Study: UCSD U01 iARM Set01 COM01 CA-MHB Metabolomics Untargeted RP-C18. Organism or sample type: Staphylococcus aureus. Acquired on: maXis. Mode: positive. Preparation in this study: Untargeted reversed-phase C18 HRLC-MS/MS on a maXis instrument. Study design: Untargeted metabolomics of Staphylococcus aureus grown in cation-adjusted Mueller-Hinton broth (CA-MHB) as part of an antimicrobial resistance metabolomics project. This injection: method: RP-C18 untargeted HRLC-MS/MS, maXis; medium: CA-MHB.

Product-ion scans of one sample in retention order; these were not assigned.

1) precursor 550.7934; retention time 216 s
Mass:
70.071 127.091 133.066 136.081 155.086 183.154 184.157 211.149 213.091 217.137 229.157 230.117 231.121 235.147 240.174 245.131 246.135 252.138 253.141 263.142 326.209 337.226 338.229 360.195 365.220 366.224 399.206 512.288
Int.:
15 3 7 31 24 23 3 4 17 19 5 100 8 23 8 18 3 15 3 10 6 42 9 3 20 6 12 4

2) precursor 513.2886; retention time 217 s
Mass:
70.072 72.088 84.050 86.102 101.076 120.086 126.060 148.065 167.122 171.153 172.157 181.101 195.116 199.147 209.096 214.144 217.137 218.140 227.107 233.168 245.118 246.122 314.189 342.184 343.186 355.164 358.215 359.216 375.240 427.273 428.276 455.267 456.270 472.292 473.297 486.272
Int.:
20 10 7 5 5 27 8 6 6 35 4 5 15 9 7 4 26 4 6 4 100 12 3 42 9 5 12 5 5 18 6 36 11 16 5 7

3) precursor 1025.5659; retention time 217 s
Mass:
245.117 342.183 355.164 373.175 455.267 472.293 486.269 555.331 583.325 584.328 653.403 654.405 682.392 781.461 782.464 783.466 827.430 828.433 829.436 1025.566
Int.:
6 8 3 6 10 3 3 3 32 11 8 3 4 41 19 5 100 48 12 65

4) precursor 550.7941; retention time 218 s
Mass:
70.072 120.085 133.066 136.080 137.083 155.086 183.153 211.148 213.091 217.137 218.141 230.117 231.119 233.132 235.147 236.151 240.175 245.132 252.137 263.141 326.209 337.226 338.230 342.186 360.194 365.219 366.224 399.204 484.296
Int.:
19 3 8 33 4 28 22 4 19 22 4 100 11 3 20 3 9 19 18 13 4 44 9 3 5 25 5 9 4

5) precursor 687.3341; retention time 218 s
Mass:
70.072 120.086 167.086 183.153 184.111 185.096 189.091 211.147 212.106 217.085 226.123 229.158 230.162 288.123 309.149 314.150 331.161 343.198 385.178 395.233 428.215 440.252 441.252 516.211 534.220 535.225 605.258 647.303 685.367
Int.:
8 6 10 5 4 5 6 3 21 24 3 100 15 11 8 6 4 5 4 3 8 14 3 5 17 5 4 6 4

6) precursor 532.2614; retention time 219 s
Mass:
70.071 110.075 120.086 127.091 155.086 156.089 171.154 183.153 211.150 217.137 229.158 230.159 245.128 274.157 284.142 302.153 345.690 376.224 396.213 396.709 399.205 419.211 433.199 467.737 532.261
Int.:
10 4 15 33 50 3 4 4 5 5 100 11 4 4 7 12 4 4 7 4 5 6 3 4 10

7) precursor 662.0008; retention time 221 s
Mass:
70.071 104.058 110.076 120.086 147.080 183.152 195.116 211.148 217.134 227.103 229.157 244.132 245.132 252.086 266.129 269.108 278.154 296.160 302.143 326.210 341.185 342.186 351.211 360.195 363.184 380.173 380.678 395.233 397.166 439.295 471.251 485.241 526.270 573.319 602.027 632.817
Int.:
21 10 7 16 9 20 15 16 7 9 14 72 18 7 7 19 9 15 7 20 100 18 8 12 16 21 10 11 18 7 8 17 7 7 7 7

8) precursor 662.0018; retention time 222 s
Mass:
70.072 86.103 101.076 104.058 110.079 120.084 147.081 183.152 211.146 217.140 227.108 229.157 230.120 235.127 244.134 245.119 263.141 269.108 278.154 296.160 326.210 341.184 342.185 360.195 363.182 364.180 377.223 380.172 395.224 396.229 397.169 415.236 485.246 534.264 573.314 624.312
Int.:
14 7 10 8 9 35 20 20 26 10 9 24 8 9 85 13 8 17 18 12 12 100 21 9 12 9 10 20 11 7 13 8 11 8 7 7

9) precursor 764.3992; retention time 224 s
Mass:
130.056 136.081 147.081 183.155 211.147 213.099 217.138 227.109 228.116 229.158 230.114 244.132 245.136 246.135 263.143 282.109 326.208 327.214 337.226 344.198 357.216 360.192 365.220 366.221 412.218 577.293 609.344 656.324 762.391
Int.:
4 6 18 5 8 6 20 5 4 9 14 100 24 4 13 5 10 6 16 5 5 10 13 4 6 4 6 12 5

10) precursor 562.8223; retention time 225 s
Mass:
70.072 72.088 84.050 101.076 118.091 120.086 126.059 167.122 171.154 195.116 199.112 199.148 214.143 217.138 227.106 228.110 229.122 245.130 247.132 292.169 326.174 342.184 343.188 344.184 345.187 358.214 359.214 427.272 428.273 455.267 456.269 472.293 473.297 486.272 555.333 556.334
Int.:
38 25 15 14 23 39 15 17 100 22 60 31 11 35 78 11 40 57 12 18 18 76 20 88 17 26 10 42 10 88 30 46 13 23 28 13

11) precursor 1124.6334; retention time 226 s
Mass:
342.184 344.184 454.232 455.266 472.242 472.292 555.331 583.325 584.328 585.328 653.402 654.406 682.392 781.461 782.465 783.467 827.429 829.443 926.498 927.500 928.504 929.504 1124.634
Int.:
8 11 4 12 12 4 4 38 12 4 9 4 5 51 24 6 4 3 100 51 14 3 91

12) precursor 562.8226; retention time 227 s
Mass:
70.072 72.088 84.050 101.076 118.091 120.085 126.060 167.122 171.153 172.157 195.117 199.112 199.148 209.096 217.137 227.106 229.121 245.131 246.133 247.133 292.169 326.174 342.183 343.187 344.184 345.188 358.215 375.242 427.272 428.276 455.267 456.270 472.293 473.298 486.274 555.330
Int.:
45 28 17 15 20 42 14 14 100 13 27 75 40 13 43 73 38 71 11 18 17 18 88 19 88 17 31 13 39 12 93 28 52 15 23 29

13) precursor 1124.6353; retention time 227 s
Mass:
342.183 344.184 454.231 455.266 472.242 472.291 486.272 555.330 583.325 584.328 585.331 653.403 654.406 682.392 781.461 782.465 783.467 827.431 926.498 927.502 928.504 1124.634
Int.:
9 10 4 11 10 3 3 4 41 14 5 10 4 5 52 23 6 5 100 50 14 87

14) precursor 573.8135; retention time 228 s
Mass:
70.071 72.087 110.075 120.085 126.060 159.095 169.139 171.153 172.158 183.151 187.111 195.115 197.133 199.111 199.146 213.126 217.137 225.130 229.159 245.133 261.156 342.182 344.185 358.220 366.170 376.687 425.210 426.223 426.722 455.268 474.744 475.248 475.750 476.261 508.241 572.034
Int.:
18 12 6 10 10 5 6 69 9 9 13 8 10 8 15 10 13 6 13 12 6 12 10 5 6 6 14 38 16 6 100 44 27 6 8 10

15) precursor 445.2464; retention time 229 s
Mass:
70.072 72.088 84.052 86.101 120.087 127.090 136.080 137.085 155.086 183.152 217.137 218.144 229.159 230.162 235.147 236.147 245.132 263.141 268.174 286.178 287.182 302.151 360.196 371.212 383.231 384.238 399.206 400.203
Int.:
21 11 4 4 5 9 100 9 31 8 42 7 62 7 24 6 27 11 3 13 4 4 4 3 21 5 9 6

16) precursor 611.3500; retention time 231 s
Mass:
70.072 84.050 86.101 101.078 120.086 169.138 181.101 195.116 197.133 198.136 201.127 209.095 215.145 217.137 242.154 245.116 246.119 247.122 295.191 296.200 297.206 342.185 355.164 356.149 367.273 395.269 396.271 427.272 455.266 472.296 473.302 486.278 492.318 555.328 583.326 584.323
Int.:
8 6 10 5 10 14 7 7 27 4 8 6 4 6 4 100 14 4 6 31 4 20 4 4 5 15 5 6 15 6 4 4 13 6 19 5

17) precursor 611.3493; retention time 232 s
Mass:
70.071 86.102 101.077 116.076 120.085 148.062 167.121 169.139 181.099 195.115 197.131 198.135 201.126 209.095 217.140 229.157 245.117 246.125 296.199 297.200 342.184 343.182 355.163 356.144 393.253 395.266 396.267 427.266 455.267 456.269 472.297 486.267 492.318 555.329 583.324 584.328
Int.:
16 11 7 5 14 4 5 21 5 5 34 5 5 5 10 7 100 11 31 8 16 5 6 5 5 18 4 12 16 8 9 4 12 5 19 9

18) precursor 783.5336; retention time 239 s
Mass:
86.102 157.137 185.131 185.168 199.185 213.162 227.177 229.160 253.196 260.163 298.215 299.217 326.247 340.261 383.302 397.285 411.299 412.302 413.301 439.327 465.348 468.321 482.342 496.392 510.370 511.368 524.380 525.384 581.402 595.421 595.459 623.449 624.455 694.484 695.490 783.533
Int.:
8 5 32 5 10 5 17 6 6 7 100 13 6 14 15 12 86 20 6 5 7 6 8 12 28 10 47 23 13 7 6 39 20 15 6 10

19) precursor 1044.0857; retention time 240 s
Mass:
70.071 148.065 200.144 245.117 246.119 342.185 355.164 356.155 373.174 455.267 456.275 472.292 486.273 583.326 584.329 585.333 638.348 682.391 827.366 827.431 828.433 829.442 865.479 866.478 926.488 933.543 1032.614 1033.620 1034.626
Int.:
4 4 4 100 10 8 8 3 7 9 4 5 4 40 10 3 4 4 3 45 14 3 6 4 4 4 6 6 3

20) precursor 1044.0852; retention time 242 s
Mass:
245.117 246.119 342.185 355.165 356.159 373.171 455.265 472.290 486.263 555.328 583.324 584.328 638.349 810.421 827.429 828.430 829.433 865.478 1032.609 1033.605
Int.:
100 11 6 6 3 7 12 5 4 4 31 10 5 3 36 16 5 6 8 4

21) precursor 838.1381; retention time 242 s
Mass:
70.072 169.137 197.133 198.140 217.137 226.121 230.117 245.116 246.118 326.203 340.166 342.181 425.253 427.271 453.247 455.262 456.267 472.296 486.266 522.265 550.297 554.337 583.327 584.334 620.354 625.375 635.353 636.350 638.345 653.367 654.363 682.391 750.414 827.435 828.439 834.475
Int.:
7 8 8 5 6 9 6 100 20 5 14 11 5 9 14 16 6 6 9 6 6 5 34 6 5 5 7 8 12 22 14 7 5 15 9 8

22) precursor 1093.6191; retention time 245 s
Mass:
199.112 227.106 229.121 247.132 308.207 342.183 344.185 345.186 346.186 427.279 454.230 455.264 472.240 472.294 473.243 537.304 583.324 584.324 585.329 622.033 638.339 865.476 866.489 926.502 927.503 928.497 1025.580 1026.567 1032.620 1033.580 1034.608
Int.:
10 15 4 4 3 10 100 14 3 6 6 7 9 6 5 3 23 9 4 3 8 6 6 42 30 6 4 5 9 6 3

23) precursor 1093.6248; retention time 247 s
Mass:
200.142 227.105 229.124 308.199 326.170 342.180 344.183 345.187 454.229 455.211 455.270 472.246 472.293 537.315 555.326 583.325 584.328 638.355 865.479 926.499 927.496 928.496 933.537 1032.624 1033.627
Int.:
4 17 6 4 4 7 100 22 6 4 8 7 4 3 4 31 11 5 6 37 20 6 3 6 5

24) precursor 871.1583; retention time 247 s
Mass:
101.075 169.139 199.111 226.122 227.105 229.121 245.128 294.181 340.163 342.184 344.183 345.187 346.184 395.264 425.253 453.246 454.246 455.265 456.268 472.249 472.294 486.267 537.307 540.283 545.806 555.319 583.322 584.331 625.371 635.350 636.339 638.354 639.352 653.362 654.362 682.397
Int.:
6 9 20 6 20 13 6 6 34 15 100 28 6 7 8 23 7 26 7 7 6 9 6 16 11 6 38 12 6 9 5 11 10 25 17 8

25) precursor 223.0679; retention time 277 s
Mass:
191.003 207.036 208.038 209.014 210.016
Int.:
50 55 16 100 15

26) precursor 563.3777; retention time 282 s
Mass:
563.238 563.377
Int.:
1 100

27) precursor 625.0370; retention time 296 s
Mass:
477.990 540.007 558.018 622.029 623.032
Int.:
4 12 4 100 19

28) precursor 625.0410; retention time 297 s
Mass:
477.990 540.007 558.017 622.029 623.032
Int.:
4 10 4 100 18

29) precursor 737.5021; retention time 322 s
Mass:
737.273 737.330 737.503
Int.:
1 1 100

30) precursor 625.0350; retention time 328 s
Mass:
477.990 540.006 558.018 622.029 623.032
Int.:
4 10 4 100 19

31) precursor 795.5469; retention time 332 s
Mass:
795.369 795.543
Int.:
2 100

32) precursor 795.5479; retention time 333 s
Mass:
795.543
Int.:
100

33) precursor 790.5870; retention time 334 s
Mass:
117.094 175.141 233.178 790.579
Int.:
82 100 39 54

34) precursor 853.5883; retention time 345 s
Mass:
853.585
Int.:
100

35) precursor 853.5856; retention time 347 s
Mass:
117.099 853.587
Int.:
3 100

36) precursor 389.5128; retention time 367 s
Mass:
149.050 167.062 207.036 223.066 224.068 225.047 226.047 227.045 281.056 283.034 285.016 299.067 300.069 301.062
Int.:
6 10 5 52 11 100 18 12 8 9 6 34 11 4

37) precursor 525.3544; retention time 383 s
Mass:
522.338 525.353
Int.:
5 100

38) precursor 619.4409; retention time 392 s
Mass:
125.996 269.938 289.945 291.943 329.958 331.956 351.962 353.958 373.967 393.972 413.978 415.974 455.988 457.984 475.995 477.991 540.007 541.009 558.017 559.019 619.440
Int.:
3 3 6 3 3 11 7 4 4 19 12 10 18 7 23 37 100 8 33 4 69

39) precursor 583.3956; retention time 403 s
Mass:
311.295 368.352 369.359 394.374 558.018 583.396
Int.:
2 12 5 2 5 100

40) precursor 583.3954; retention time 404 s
Mass:
117.096 175.134 291.221 311.295 368.357 371.255 558.020 583.395
Int.:
4 3 2 5 12 2 7 100
